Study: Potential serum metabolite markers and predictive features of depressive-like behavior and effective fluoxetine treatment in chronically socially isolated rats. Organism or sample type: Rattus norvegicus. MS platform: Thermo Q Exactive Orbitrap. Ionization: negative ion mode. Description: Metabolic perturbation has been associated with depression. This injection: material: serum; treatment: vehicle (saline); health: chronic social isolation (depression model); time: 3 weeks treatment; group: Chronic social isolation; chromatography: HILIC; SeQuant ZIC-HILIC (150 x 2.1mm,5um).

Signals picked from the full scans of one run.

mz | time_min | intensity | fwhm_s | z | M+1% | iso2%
105.962 | 2.28 | 1.6e4 | 26 | - | - | -
100.005 | 2.28 | 1.6e4 | 40 | - | - | -
186.078 | 2.28 | 8.1e3 | 13 | - | - | -
162.050 | 2.34 | 1.8e5 | 13 | - | - | -
231.034 | 2.34 | 1.4e5 | 10 | - | - | -
224.042 | 2.34 | 4.8e4 | 13 | - | - | -
89.015 | 2.34 | 4.3e4 | 26 | - | - | -
79.957 | 2.34 | 3.7e4 | 16 | - | - | -
248.023 | 2.34 | 3.5e4 | 16 | - | - | -
343.140 | 2.34 | 2.3e4 | 36 | - | - | -
135.046 | 2.39 | 4.2e5 | 10 | - | - | -
75.009 | 2.39 | 4.0e5 | 23 | - | - | -
163.041 | 2.39 | 1.3e5 | 13 | - | - | -
229.120 | 2.39 | 6.2e4 | 10 | - | - | -
162.840 | 2.39 | 4.3e4 | 46 | - | - | -
216.088 | 2.39 | 4.0e4 | 16 | - | - | -
209.067 | 2.39 | 3.9e4 | 20 | - | - | -
190.052 | 2.39 | 3.4e4 | 20 | - | - | -
385.150 | 2.39 | 1.0e4 | 20 | - | - | -
311.023 | 2.45 | 3.7e5 | 13 | - | - | -
349.002 | 2.45 | 3.6e5 | 13 | 1 | 17 | -
238.969 | 2.45 | 2.9e5 | 13 | - | - | -
134.896 | 2.45 | 2.5e5 | 17 | - | - | -
215.104 | 2.45 | 2.1e5 | 10 | - | - | -
119.051 | 2.45 | 1.2e5 | 13 | - | - | -
491.229 | 2.45 | 1.0e5 | 13 | - | - | -
276.018 | 2.45 | 9.5e4 | 10 | - | - | -
259.130 | 2.45 | 9.5e4 | 10 | - | - | -
202.073 | 2.45 | 9.4e4 | 17 | - | - | -
197.809 | 2.45 | 8.8e4 | 23 | - | - | -
239.060 | 2.45 | 7.5e4 | 17 | - | - | -
199.806 | 2.45 | 4.8e4 | 20 | - | - | -
327.011 | 2.45 | 2.9e4 | 13 | - | - | -
201.039 | 2.45 | 2.9e4 | 26 | - | - | -
174.057 | 2.45 | 1.3e4 | 23 | - | - | -
146.047 | 2.50 | 4.2e5 | 13 | - | - | -
253.018 | 2.50 | 1.9e5 | 13 | 1 | 11 | -
108.047 | 2.50 | 1.4e5 | 13 | - | - | -
116.052 | 2.50 | 1.1e5 | 17 | - | - | -
169.019 | 2.50 | 8.1e4 | 13 | - | - | -
363.076 | 2.50 | 6.8e4 | 13 | - | - | -
136.893 | 2.50 | 6.5e4 | 27 | - | - | -
258.008 | 2.50 | 6.3e4 | 13 | - | - | -
195.812 | 2.50 | 6.3e4 | 20 | - | - | -
190.966 | 2.50 | 4.1e4 | 10 | - | - | -
223.058 | 2.50 | 3.9e4 | 17 | - | - | -
297.145 | 2.50 | 3.6e4 | 13 | - | - | -
249.008 | 2.50 | 3.1e4 | 10 | - | - | -
209.013 | 2.50 | 3.0e4 | 13 | - | - | -
493.244 | 2.50 | 2.8e4 | 30 | - | - | -
179.039 | 2.50 | 1.8e4 | 17 | - | - | -
181.018 | 2.50 | 9.0e3 | 36 | - | - | -
859.530 | 2.50 | 8.3e3 | 23 | - | - | -
401.124 | 2.55 | 1.3e5 | 10 | - | - | -
102.021 | 2.55 | 1.3e5 | 23 | - | - | -
698.449 | 2.55 | 6.8e4 | 13 | - | - | -
243.968 | 2.55 | 5.6e4 | 23 | - | - | -
74.025 | 2.55 | 4.9e4 | 13 | - | - | -
135.896 | 2.55 | 4.0e4 | 30 | - | - | -
198.041 | 2.55 | 3.3e4 | 13 | - | - | -
138.032 | 2.55 | 3.2e4 | 23 | - | - | -
132.901 | 2.55 | 1.6e4 | 17 | - | - | -
172.041 | 2.55 | 1.4e4 | 27 | - | - | -
319.140 | 2.55 | 8.1e3 | 13 | - | - | -
142.052 | 2.61 | 3.1e5 | 10 | 1 | 9 | -
210.024 | 2.61 | 2.9e5 | 13 | - | - | -
670.418 | 2.61 | 2.5e5 | 13 | - | - | -
229.018 | 2.61 | 1.9e5 | 13 | 1 | 8 | -
119.036 | 2.61 | 1.8e5 | 10 | - | - | -
633.437 | 2.61 | 1.3e5 | 13 | 1 | 35 | -
218.013 | 2.61 | 9.2e4 | 17 | - | - | -
496.274 | 2.61 | 7.3e4 | 17 | - | - | -
645.395 | 2.61 | 6.2e4 | 13 | - | - | -
356.154 | 2.61 | 4.1e4 | 17 | - | - | -
153.057 | 2.61 | 2.6e4 | 23 | - | - | -
320.154 | 2.61 | 1.5e4 | 17 | - | - | -
140.011 | 2.61 | 9.6e3 | 30 | - | - | -
305.061 | 2.61 | 9.4e3 | 17 | - | - | -
227.068 | 2.67 | 4.3e5 | 13 | - | - | -
605.406 | 2.67 | 3.6e5 | 13 | 1 | 34 | -
263.044 | 2.67 | 3.6e5 | 13 | - | - | -
273.065 | 2.67 | 2.1e5 | 17 | - | - | -
317.099 | 2.67 | 1.9e5 | 13 | - | - | -
265.041 | 2.67 | 1.0e5 | 13 | - | - | -
64.490 | 2.67 | 9.6e4 | 10 | - | - | -
345.101 | 2.67 | 7.9e4 | 13 | - | - | -
111.021 | 2.67 | 7.1e4 | 17 | - | - | -
205.036 | 2.67 | 6.7e4 | 20 | - | - | -
204.088 | 2.67 | 5.5e4 | 27 | - | - | -
184.062 | 2.67 | 2.8e4 | 40 | - | - | -
160.008 | 2.67 | 2.2e4 | 13 | - | - | -
203.020 | 2.67 | 1.7e4 | 20 | - | - | -
118.006 | 2.67 | 1.5e4 | 69 | - | - | -
446.122 | 2.72 | 2.7e5 | 13 | 1 | 22 | 35
785.380 | 2.72 | 1.8e5 | 13 | - | - | -
64.378 | 2.72 | 6.1e4 | 13 | - | - | -
389.218 | 2.72 | 4.1e4 | 13 | - | - | -
290.034 | 2.72 | 3.2e4 | 13 | - | - | -
625.396 | 2.72 | 3.1e4 | 10 | - | - | -
233.103 | 2.72 | 3.0e4 | 20 | - | - | -
115.078 | 2.72 | 1.2e4 | 20 | - | - | -
194.083 | 2.72 | 1.2e4 | 43 | - | - | -
126.937 | 2.78 | 3.3e5 | 46 | - | - | -
189.058 | 2.78 | 2.9e5 | 13 | - | - | -
242.013 | 2.78 | 2.2e5 | 13 | - | - | -
137.037 | 2.78 | 2.0e5 | 13 | - | - | -
145.052 | 2.78 | 1.6e5 | 13 | - | - | -
177.041 | 2.78 | 1.4e5 | 13 | - | - | -
614.355 | 2.78 | 1.3e5 | 17 | - | - | -
262.003 | 2.78 | 9.9e4 | 13 | - | - | -
436.093 | 2.78 | 9.7e4 | 13 | - | - | -
203.998 | 2.78 | 8.4e4 | 17 | - | - | -
191.074 | 2.78 | 7.7e4 | 17 | - | - | -
105.020 | 2.78 | 7.5e4 | 17 | - | - | -
188.062 | 2.78 | 7.3e4 | 10 | - | - | -
165.023 | 2.78 | 7.1e4 | 17 | - | - | -
392.048 | 2.78 | 6.9e4 | 17 | - | - | -
174.078 | 2.78 | 6.2e4 | 33 | - | - | -
203.057 | 2.78 | 6.2e4 | 40 | - | - | -
438.091 | 2.78 | 5.9e4 | 13 | - | - | -
155.875 | 2.78 | 5.8e4 | 50 | - | - | -
168.068 | 2.78 | 5.1e4 | 17 | - | - | -
334.133 | 2.78 | 5.0e4 | 13 | - | - | -
89.002 | 2.78 | 4.4e4 | 33 | - | - | -
124.078 | 2.78 | 4.3e4 | 13 | - | - | -
288.000 | 2.78 | 3.5e4 | 10 | - | - | -
798.419 | 2.78 | 3.2e4 | 13 | - | - | -
640.370 | 2.78 | 3.0e4 | 13 | - | - | -
125.026 | 2.78 | 2.3e4 | 23 | - | - | -
99.046 | 2.78 | 1.8e4 | 39 | - | - | -
398.101 | 2.83 | 2.0e5 | 20 | 1 | 20 | 27
243.064 | 2.83 | 2.0e5 | 13 | - | - | -
587.336 | 2.83 | 1.4e5 | 13 | - | - | -
202.073 | 2.83 | 6.5e4 | 13 | - | - | -
129.032 | 2.83 | 2.5e4 | 10 | - | - | -
401.182 | 2.83 | 2.1e4 | 33 | - | - | -
191.093 | 2.83 | 1.3e4 | 27 | - | - | -
275.114 | 2.83 | 1.2e4 | 20 | - | - | -
117.930 | 2.83 | 1.2e4 | 63 | - | - | -
680.402 | 2.89 | 4.0e5 | 13 | 1 | 37 | -
91.004 | 2.89 | 2.8e5 | 40 | - | - | -
708.433 | 2.89 | 2.4e5 | 13 | 1 | 48 | 10
347.117 | 2.89 | 2.2e5 | 16 | 1 | 19 | -
247.028 | 2.89 | 1.7e5 | 13 | - | - | -
128.041 | 2.89 | 1.4e5 | 16 | - | - | -
825.375 | 2.89 | 1.2e5 | 13 | - | - | -
529.159 | 2.89 | 1.2e5 | 13 | - | - | -
549.343 | 2.89 | 1.1e5 | 13 | - | - | -
253.093 | 2.89 | 9.8e4 | 13 | - | - | -
494.258 | 2.89 | 7.4e4 | 13 | - | - | -
853.407 | 2.89 | 6.0e4 | 13 | - | - | -
531.156 | 2.89 | 5.0e4 | 16 | - | - | -
244.046 | 2.89 | 4.2e4 | 13 | - | - | -
352.123 | 2.89 | 4.1e4 | 13 | - | - | -
128.029 | 2.89 | 3.9e4 | 13 | - | - | -
196.023 | 2.89 | 3.2e4 | 20 | - | - | -
135.042 | 2.89 | 2.4e4 | 13 | - | - | -
303.109 | 2.89 | 1.4e4 | 27 | - | - | -
119.051 | 2.94 | 4.0e5 | 13 | - | - | -
86.000 | 2.94 | 2.6e5 | 26 | - | - | -
163.041 | 2.94 | 2.3e5 | 13 | - | - | -
133.031 | 2.94 | 2.2e5 | 13 | 1 | 10 | -
467.022 | 2.94 | 2.1e5 | 10 | - | - | -
279.060 | 2.94 | 1.8e5 | 16 | - | - | -
164.013 | 2.94 | 1.7e5 | 23 | - | - | -
208.066 | 2.94 | 1.6e5 | 16 | - | - | -
456.061 | 2.94 | 1.5e5 | 10 | - | - | -
593.344 | 2.94 | 1.4e5 | 13 | - | - | -
484.001 | 2.94 | 1.4e5 | 10 | - | - | -
132.869 | 2.94 | 1.4e5 | 43 | - | - | -
178.028 | 2.94 | 1.4e5 | 13 | - | - | -
227.961 | 2.94 | 1.2e5 | 13 | - | - | -
187.026 | 2.94 | 1.1e5 | 16 | - | - | -
129.034 | 2.94 | 8.2e4 | 16 | - | - | -
523.327 | 2.94 | 6.7e4 | 13 | 1 | 49 | -
108.047 | 2.94 | 6.4e4 | 20 | - | - | -
146.062 | 2.94 | 5.5e4 | 20 | - | - | -
79.957 | 2.94 | 5.0e4 | 20 | - | - | -
157.873 | 2.94 | 4.4e4 | 43 | - | - | -
68.253 | 2.94 | 4.3e4 | 13 | - | - | -
218.067 | 2.94 | 4.0e4 | 20 | - | - | -
292.122 | 2.94 | 3.8e4 | 20 | - | - | -
294.138 | 2.94 | 3.8e4 | 13 | - | - | -
188.057 | 2.94 | 3.8e4 | 20 | - | - | -
149.062 | 2.94 | 3.5e4 | 23 | - | - | -
133.047 | 2.94 | 2.9e4 | 10 | - | - | -
96.961 | 2.94 | 2.6e4 | 16 | - | - | -
293.078 | 2.94 | 2.6e4 | 10 | - | - | -
352.013 | 2.94 | 2.5e4 | 13 | - | - | -
268.963 | 2.94 | 2.5e4 | 16 | - | - | -
333.119 | 2.94 | 2.4e4 | 23 | - | - | -
173.094 | 2.94 | 2.3e4 | 13 | - | - | -
231.062 | 2.94 | 2.2e4 | 13 | - | - | -
163.909 | 2.94 | 2.1e4 | 23 | - | - | -
174.042 | 2.94 | 2.1e4 | 16 | - | - | -
331.085 | 2.94 | 1.9e4 | 23 | - | - | -
290.874 | 2.94 | 1.7e4 | 16 | - | - | -
191.995 | 2.94 | 1.4e4 | 63 | - | - | -
127.016 | 2.94 | 1.4e4 | 20 | - | - | -
258.008 | 3.00 | 2.0e5 | 13 | - | - | -
162.057 | 3.00 | 1.5e5 | 13 | - | - | -
190.073 | 3.00 | 1.2e5 | 20 | - | - | -
179.003 | 3.00 | 1.2e5 | 13 | - | - | -
327.108 | 3.00 | 1.0e5 | 13 | - | - | -
237.044 | 3.00 | 9.3e4 | 13 | - | - | -
166.010 | 3.00 | 8.4e4 | 16 | - | - | -
162.041 | 3.00 | 7.2e4 | 13 | - | - | -
191.032 | 3.00 | 6.3e4 | 20 | - | - | -
481.001 | 3.00 | 5.0e4 | 13 | - | - | -
278.099 | 3.00 | 3.7e4 | 16 | - | - | -
143.036 | 3.00 | 2.6e4 | 23 | - | - | -
362.165 | 3.00 | 2.5e4 | 30 | - | - | -
305.124 | 3.00 | 2.4e4 | 20 | - | - | -
232.083 | 3.00 | 2.4e4 | 26 | - | - | -
164.892 | 3.00 | 1.9e4 | 59 | - | - | -
128.053 | 3.00 | 1.5e4 | 16 | - | - | -
187.943 | 3.00 | 1.3e4 | 40 | - | - | -
353.200 | 3.00 | 1.1e4 | 43 | - | - | -
164.052 | 3.05 | 4.0e5 | 13 | - | - | -
201.089 | 3.05 | 1.0e5 | 16 | - | - | -
363.166 | 3.05 | 1.0e5 | 16 | - | - | -
173.010 | 3.05 | 9.0e4 | 16 | - | - | -
254.049 | 3.05 | 7.9e4 | 13 | - | - | -
134.866 | 3.05 | 6.6e4 | 43 | - | - | -
373.150 | 3.05 | 4.7e4 | 13 | - | - | -
147.031 | 3.05 | 3.3e4 | 36 | - | - | -
136.864 | 3.05 | 3.1e4 | 43 | - | - | -
246.098 | 3.05 | 2.9e4 | 23 | - | - | -
228.985 | 3.05 | 2.2e4 | 13 | - | - | -
166.047 | 3.05 | 2.0e4 | 13 | - | - | -
288.877 | 3.05 | 1.8e4 | 20 | - | - | -
413.120 | 3.05 | 1.0e4 | 19 | - | - | -
91.004 | 3.11 | 3.4e5 | 23 | - | - | -
197.013 | 3.11 | 1.3e5 | 16 | - | - | -
240.034 | 3.11 | 4.8e4 | 13 | - | - | -
213.013 | 3.11 | 3.9e4 | 23 | - | - | -
185.995 | 3.11 | 3.9e4 | 23 | - | - | -
486.017 | 3.11 | 2.4e4 | 10 | - | - | -
116.922 | 3.11 | 2.0e4 | 53 | - | - | -
362.001 | 3.11 | 1.9e4 | 16 | - | - | -
225.044 | 3.11 | 1.8e4 | 13 | - | - | -
82.030 | 3.11 | 1.5e4 | 72 | - | - | -
230.013 | 3.16 | 1.7e5 | 16 | - | - | -
110.959 | 3.16 | 1.4e5 | 13 | - | - | -
197.809 | 3.16 | 9.4e4 | 29 | - | - | -
154.016 | 3.16 | 8.0e4 | 16 | - | - | -
477.091 | 3.16 | 5.7e4 | 13 | - | - | -
195.811 | 3.16 | 5.6e4 | 33 | - | - | -
247.063 | 3.16 | 4.9e4 | 19 | - | - | -
199.806 | 3.16 | 4.1e4 | 29 | - | - | -
155.013 | 3.16 | 4.1e4 | 13 | - | - | -
248.078 | 3.16 | 3.8e4 | 23 | - | - | -
335.171 | 3.16 | 3.7e4 | 13 | - | - | -
162.840 | 3.16 | 3.4e4 | 19 | - | - | -
239.077 | 3.16 | 3.2e4 | 16 | - | - | -
275.023 | 3.16 | 3.1e4 | 16 | - | - | -
331.013 | 3.16 | 2.1e4 | 13 | - | - | -
110.026 | 3.16 | 1.5e4 | 16 | - | - | -
119.948 | 3.16 | 1.3e4 | 13 | - | - | -
133.993 | 3.22 | 1.7e5 | 13 | - | - | -
146.047 | 3.22 | 9.6e4 | 16 | - | - | -
228.034 | 3.22 | 9.2e4 | 16 | - | - | -
89.004 | 3.22 | 5.1e4 | 16 | - | - | -
247.008 | 3.22 | 4.4e4 | 36 | - | - | -
146.967 | 3.22 | 1.5e4 | 13 | - | - | -
466.192 | 3.22 | 1.4e4 | 13 | - | - | -
206.046 | 3.27 | 2.6e5 | 13 | - | - | -
193.036 | 3.27 | 1.0e5 | 26 | - | - | -
112.973 | 3.27 | 7.7e4 | 16 | - | - | -
136.993 | 3.27 | 7.5e4 | 29 | - | - | -
287.023 | 3.27 | 5.1e4 | 19 | - | - | -
442.091 | 3.27 | 3.5e4 | 16 | - | - | -
266.994 | 3.27 | 2.2e4 | 19 | - | - | -
431.211 | 3.27 | 2.1e4 | 23 | - | - | -
445.114 | 3.27 | 2.0e4 | 13 | - | - | -
130.016 | 3.27 | 1.5e4 | 13 | - | - | -
316.739 | 3.32 | 1.7e5 | 13 | - | - | -
244.000 | 3.32 | 4.7e4 | 16 | - | - | -
281.089 | 3.32 | 4.5e4 | 13 | - | - | -
225.062 | 3.32 | 2.5e4 | 95 | - | - | -
113.001 | 3.32 | 1.5e4 | 29 | - | - | -
182.031 | 3.38 | 3.7e4 | 23 | - | - | -
171.042 | 3.43 | 3.7e5 | 13 | - | - | -
203.003 | 3.43 | 1.1e5 | 29 | - | - | -
343.140 | 3.43 | 5.1e4 | 29 | - | - | -
224.804 | 3.43 | 4.3e4 | 16 | - | - | -
181.052 | 3.48 | 3.5e5 | 13 | - | - | -
91.004 | 3.48 | 3.5e5 | 29 | - | - | -
496.274 | 3.48 | 3.4e5 | 16 | - | - | -
257.078 | 3.48 | 3.1e5 | 10 | - | - | -
118.905 | 3.48 | 2.6e5 | 29 | - | - | -
152.013 | 3.48 | 2.6e5 | 16 | - | - | -
134.050 | 3.48 | 2.2e5 | 13 | - | - | -
230.997 | 3.48 | 2.2e5 | 19 | - | - | -
579.390 | 3.48 | 2.1e5 | 16 | 1 | 50 | -
119.032 | 3.48 | 2.0e5 | 16 | - | - | -
164.036 | 3.48 | 1.5e5 | 13 | - | - | -
119.033 | 3.48 | 1.5e5 | 19 | - | - | -
293.177 | 3.48 | 1.4e5 | 19 | - | - | -
144.924 | 3.48 | 1.4e5 | 16 | - | - | -
73.030 | 3.48 | 1.3e5 | 19 | - | - | -
512.269 | 3.48 | 1.3e5 | 10 | - | - | -
200.057 | 3.48 | 1.3e5 | 10 | - | - | -
115.005 | 3.48 | 1.2e5 | 19 | - | - | -
159.067 | 3.48 | 1.1e5 | 16 | - | - | -
142.052 | 3.48 | 1.1e5 | 23 | - | - | -
133.015 | 3.48 | 1.1e5 | 22 | - | - | -
203.057 | 3.48 | 1.0e5 | 16 | - | - | -
130.931 | 3.48 | 1.0e5 | 16 | - | - | -
398.101 | 3.48 | 7.8e4 | 23 | - | - | -
607.421 | 3.48 | 7.7e4 | 23 | - | - | -
183.050 | 3.48 | 7.5e4 | 16 | - | - | -
163.041 | 3.48 | 7.3e4 | 13 | - | - | -
173.046 | 3.48 | 7.2e4 | 26 | - | - | -
205.036 | 3.48 | 6.7e4 | 23 | - | - | -
119.030 | 3.48 | 6.5e4 | 16 | - | - | -
113.026 | 3.48 | 6.2e4 | 75 | - | - | -
125.930 | 3.48 | 5.5e4 | 19 | - | - | -
165.020 | 3.48 | 5.3e4 | 19 | - | - | -
135.031 | 3.48 | 5.0e4 | 23 | - | - | -
151.041 | 3.48 | 4.3e4 | 23 | - | - | -
114.021 | 3.48 | 3.5e4 | 26 | - | - | -
159.031 | 3.48 | 2.7e4 | 29 | - | - | -
145.052 | 3.54 | 4.6e5 | 16 | - | - | -
75.009 | 3.54 | 4.5e5 | 16 | - | - | -
89.023 | 3.54 | 4.1e5 | 19 | - | - | -
122.977 | 3.54 | 4.1e5 | 19 | - | - | -
115.041 | 3.54 | 3.9e5 | 16 | - | - | -
116.930 | 3.54 | 3.9e5 | 16 | - | - | -
92.035 | 3.54 | 3.7e5 | 19 | - | - | -
86.000 | 3.54 | 3.5e5 | 35 | - | - | -
130.052 | 3.54 | 3.2e5 | 13 | - | - | -
79.957 | 3.54 | 3.2e5 | 13 | - | - | -
147.031 | 3.54 | 3.0e5 | 19 | - | - | -
510.253 | 3.54 | 3.0e5 | 13 | - | - | -
103.005 | 3.54 | 3.0e5 | 19 | - | - | -
160.062 | 3.54 | 2.6e5 | 13 | - | - | -
325.184 | 3.54 | 2.5e5 | 13 | - | - | -
593.370 | 3.54 | 2.5e5 | 13 | - | - | -
189.049 | 3.54 | 2.2e5 | 23 | - | - | -
83.025 | 3.54 | 2.1e5 | 19 | - | - | -
178.052 | 3.54 | 2.0e5 | 13 | - | - | -
72.993 | 3.54 | 1.9e5 | 16 | - | - | -
131.036 | 3.54 | 1.9e5 | 13 | - | - | -
89.021 | 3.54 | 1.9e5 | 23 | - | - | -
71.014 | 3.54 | 1.8e5 | 16 | - | - | -
265.147 | 3.54 | 1.8e5 | 13 | - | - | -
446.123 | 3.54 | 1.8e5 | 13 | - | - | -
311.169 | 3.54 | 1.8e5 | 13 | - | - | -
149.047 | 3.54 | 1.8e5 | 13 | - | - | -
89.047 | 3.54 | 1.7e5 | 13 | - | - | -
117.057 | 3.54 | 1.6e5 | 19 | - | - | -
275.017 | 3.54 | 1.5e5 | 16 | - | - | -
101.025 | 3.54 | 1.5e5 | 16 | - | - | -
89.020 | 3.54 | 1.5e5 | 23 | - | - | -
412.117 | 3.54 | 1.5e5 | 16 | - | - | -
453.177 | 3.54 | 1.4e5 | 13 | - | - | -
403.197 | 3.54 | 1.4e5 | 16 | - | - | -
345.155 | 3.54 | 1.4e5 | 13 | - | - | -
166.052 | 3.54 | 1.3e5 | 13 | - | - | -
131.073 | 3.54 | 1.2e5 | 19 | - | - | -
201.023 | 3.54 | 1.2e5 | 16 | - | - | -
177.078 | 3.54 | 1.2e5 | 23 | - | - | -
253.035 | 3.54 | 1.1e5 | 16 | - | - | -
688.937 | 3.54 | 1.0e5 | 13 | - | - | -
287.125 | 3.54 | 1.0e5 | 19 | - | - | -
885.551 | 3.54 | 9.9e4 | 23 | - | - | -
89.002 | 3.54 | 9.9e4 | 26 | - | - | -
174.078 | 3.54 | 9.2e4 | 16 | - | - | -
339.200 | 3.54 | 8.6e4 | 16 | - | - | -
143.072 | 3.54 | 7.7e4 | 19 | - | - | -
187.098 | 3.54 | 7.4e4 | 26 | - | - | -
309.174 | 3.54 | 7.3e4 | 19 | - | - | -
209.067 | 3.54 | 7.1e4 | 19 | - | - | -
291.108 | 3.54 | 6.5e4 | 13 | - | - | -
158.083 | 3.54 | 6.2e4 | 13 | - | - | -
79.958 | 3.54 | 6.1e4 | 16 | - | - | -
198.023 | 3.54 | 5.8e4 | 19 | - | - | -
105.020 | 3.54 | 5.6e4 | 19 | - | - | -
179.036 | 3.54 | 5.4e4 | 29 | - | - | -
140.987 | 3.54 | 5.4e4 | 23 | - | - | -
146.062 | 3.54 | 5.2e4 | 13 | - | - | -
69.009 | 3.54 | 4.7e4 | 19 | - | - | -
101.935 | 3.54 | 3.6e4 | 26 | - | - | -
96.961 | 3.59 | 4.1e5 | 16 | - | - | -
128.934 | 3.59 | 3.8e5 | 19 | - | - | -
216.896 | 3.59 | 3.2e5 | 16 | - | - | -
99.010 | 3.59 | 3.2e5 | 13 | - | - | -
217.070 | 3.59 | 3.0e5 | 23 | - | - | -
262.033 | 3.59 | 2.5e5 | 13 | - | - | -
100.935 | 3.59 | 2.4e5 | 29 | - | - | -
345.021 | 3.59 | 1.9e5 | 16 | - | - | -
171.984 | 3.59 | 1.3e5 | 13 | - | - | -
246.008 | 3.59 | 1.1e5 | 23 | - | - | -
89.048 | 3.59 | 9.2e4 | 58 | - | - | -
63.993 | 3.59 | 8.9e4 | 19 | - | - | -
171.978 | 3.59 | 8.0e4 | 13 | - | - | -
132.047 | 3.59 | 8.0e4 | 10 | - | - | -
136.893 | 3.59 | 7.9e4 | 26 | - | - | -
148.042 | 3.59 | 6.7e4 | 10 | - | - | -
